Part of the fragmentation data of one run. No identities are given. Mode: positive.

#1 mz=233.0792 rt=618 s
85.0393 / 9; 117.0759 / 39; 117.0968 / 4; 142.9813 / 9; 186.8587 / 8
233.0800 / 100

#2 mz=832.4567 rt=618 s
672.0630 / 6; 719.2754 / 5; 782.4057 / 6; 784.3096 / 6; 784.4435 / 6
808.0775 / 6; 811.3190 / 5; 812.5742 / 6; 823.3835 / 6; 824.6174 / 6
826.2550 / 5; 826.2944 / 7; 826.9357 / 6; 828.2747 / 6; 828.9886 / 6
829.3362 / 6; 830.2951 / 10; 830.5987 / 8; 830.6876 / 7; 830.8157 / 9
830.9245 / 7; 832.4561 / 100

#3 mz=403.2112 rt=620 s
232.0883 / 1; 386.2054 / 1; 395.2307 / 2; 403.2120 / 100

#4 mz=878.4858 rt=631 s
646.4736 / 4; 774.5602 / 4; 790.5822 / 4; 832.8984 / 4; 843.5822 / 4
858.0066 / 4; 865.8185 / 4; 871.1328 / 5; 872.7949 / 5; 872.8500 / 9
872.9288 / 5; 873.1924 / 4; 873.5859 / 5; 874.2637 / 4; 875.2228 / 4
876.4361 / 9; 876.5685 / 6; 876.6278 / 6; 876.6815 / 5; 876.7593 / 5
876.9182 / 5; 878.4832 / 100

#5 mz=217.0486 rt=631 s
133.0979 / 27; 156.8926 / 100; 171.1347 / 15; 198.9347 / 70; 198.9553 / 18
215.0656 / 5

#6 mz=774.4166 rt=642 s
332.8700 / 52; 490.3125 / 61; 515.8856 / 61; 619.5455 / 59; 714.8386 / 61
723.2371 / 59; 737.5042 / 49; 743.2455 / 60; 749.2146 / 48; 754.1689 / 59
764.2488 / 60; 767.0726 / 67; 768.8328 / 58; 769.0415 / 59; 769.3085 / 61
769.5324 / 60; 770.3084 / 67; 770.7036 / 61; 771.2305 / 59; 771.5480 / 100
771.6571 / 72; 772.6645 / 60

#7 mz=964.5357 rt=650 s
137.0934 / 4; 747.3173 / 8; 748.4612 / 4; 777.6387 / 7; 829.2370 / 8
855.2448 / 5; 922.6974 / 7; 925.8135 / 7; 943.5731 / 6; 946.7590 / 5
960.8594 / 7; 961.6149 / 7; 962.0208 / 7; 962.1147 / 8; 962.2636 / 6
962.3907 / 7; 962.4902 / 8; 962.5994 / 15; 962.7275 / 8; 962.7878 / 10
962.8569 / 10; 964.5370 / 100

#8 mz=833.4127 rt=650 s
386.2227 / 11; 681.1006 / 12; 694.7354 / 11; 714.7230 / 11; 731.8237 / 11
734.4918 / 11; 779.5714 / 12; 810.6294 / 11; 813.1465 / 11; 818.6278 / 17
822.0818 / 12; 827.9095 / 12; 828.2134 / 17; 828.7524 / 22; 830.8696 / 13
830.9285 / 14; 831.4803 / 17; 831.5936 / 19; 831.6809 / 15; 831.9086 / 26
833.4183 / 100

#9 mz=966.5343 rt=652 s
147.1190 / 4; 209.1259 / 3; 625.3660 / 3; 819.2020 / 5; 851.3066 / 8
862.6737 / 7; 903.1374 / 8; 903.1855 / 6; 909.2043 / 3; 929.1087 / 8
930.0682 / 5; 940.3875 / 8; 947.3773 / 8; 963.2363 / 7; 963.7719 / 12
964.0389 / 3; 964.2952 / 15; 964.5206 / 8; 964.6216 / 13; 964.8245 / 9
965.0325 / 10; 966.5331 / 100

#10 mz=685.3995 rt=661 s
455.5074 / 4; 612.8193 / 4; 647.7800 / 4; 650.5538 / 4; 652.5397 / 4
654.6904 / 4; 665.7718 / 4; 675.5490 / 4; 676.6352 / 4; 676.8580 / 5
680.2965 / 4; 681.4494 / 7; 682.7216 / 4; 682.8859 / 5; 683.1404 / 5
683.1646 / 4; 683.2500 / 5; 683.4449 / 4; 683.5189 / 5; 683.6746 / 5
683.7342 / 5; 685.3981 / 100

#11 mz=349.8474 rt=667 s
89.0608 / 23; 100.9917 / 5; 129.0540 / 3; 130.0452 / 11; 157.0190 / 11
189.0424 / 5; 196.0821 / 13; 200.1674 / 8; 205.1193 / 11; 218.0933 / 18
245.1895 / 8; 262.1231 / 11; 277.0954 / 4; 277.2264 / 1; 321.1130 / 5
328.6595 / 6; 328.6857 / 1; 347.1385 / 9; 349.8486 / 100

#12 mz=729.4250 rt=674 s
588.6339 / 4; 690.7546 / 4; 697.3023 / 4; 710.1855 / 4; 722.5415 / 4
723.8848 / 4; 724.3262 / 4; 725.3460 / 4; 725.4725 / 6; 725.6353 / 4
725.8413 / 4; 725.9400 / 4; 726.4036 / 7; 726.5655 / 8; 726.6606 / 4
726.8173 / 5; 727.2958 / 5; 727.4261 / 4; 727.6028 / 4; 727.7252 / 5
727.9189 / 8; 729.4260 / 100

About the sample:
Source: Mus musculus
MS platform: 6545 Q-TOF LC/MS
Preparation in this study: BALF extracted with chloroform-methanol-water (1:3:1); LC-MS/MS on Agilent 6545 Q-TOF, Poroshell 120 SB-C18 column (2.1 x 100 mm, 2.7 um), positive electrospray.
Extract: chloroform-methanol-water (1:3:1)
Material: bronchoalveolar lavage fluid
Health: healthy
Latitude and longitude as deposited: 40.00 N, 83.02 W
Treatment: untreated control
Title: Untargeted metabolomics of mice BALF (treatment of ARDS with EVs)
